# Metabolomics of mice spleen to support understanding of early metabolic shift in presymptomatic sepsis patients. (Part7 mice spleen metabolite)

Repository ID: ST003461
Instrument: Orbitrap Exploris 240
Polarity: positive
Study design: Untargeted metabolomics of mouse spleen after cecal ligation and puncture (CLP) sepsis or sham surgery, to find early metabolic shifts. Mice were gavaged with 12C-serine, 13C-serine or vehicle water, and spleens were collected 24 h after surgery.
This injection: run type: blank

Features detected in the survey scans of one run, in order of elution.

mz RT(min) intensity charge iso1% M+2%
315.253 9.90 7.1e4 - - -
289.237 9.92 1.7e5 - - -
96.044 9.92 7.6e4 - - -
297.242 9.93 1.3e5 - - -
333.264 9.93 8.4e4 - - -
193.143 9.93 7.0e4 - - -
253.216 9.94 1.8e5 - - -
127.112 9.94 1.4e5 - - -
806.571 9.94 1.0e5 - - -
295.226 9.94 9.3e4 - - -
491.309 9.94 7.6e4 - - -
512.416 9.94 7.4e4 - - -
125.032 9.94 6.6e4 - - -
356.352 9.95 1.4e5 - - -
614.448 9.95 1.2e5 - - -
513.387 9.95 1.1e5 - - -
521.829 9.95 8.6e4 - - -
188.128 9.95 8.4e4 - - -
113.096 9.95 7.3e4 - - -
281.912 9.95 7.3e4 - - -
143.070 9.95 7.1e4 - - -
285.242 9.96 3.1e5 - - -
329.211 9.96 1.8e5 - - -
243.195 9.96 1.4e5 - - -
570.421 9.96 1.3e5 - - -
237.221 9.96 1.0e5 - - -
637.468 9.96 9.2e4 - - -
615.455 9.96 8.9e4 - - -
244.191 9.96 8.8e4 - - -
285.298 9.96 6.7e4 - - -
85.101 9.96 6.3e4 - - -
193.970 9.96 6.3e4 - - -
571.429 9.97 2.4e5 - - -
225.185 9.97 8.2e4 - - -
526.395 9.98 1.5e5 - - -
242.284 9.98 7.8e4 - - -
371.101 9.99 3.7e5 1 34 -
480.157 9.99 3.6e5 1 48 -
297.082 9.99 3.3e5 - - -
445.120 9.99 3.2e5 1 39 -
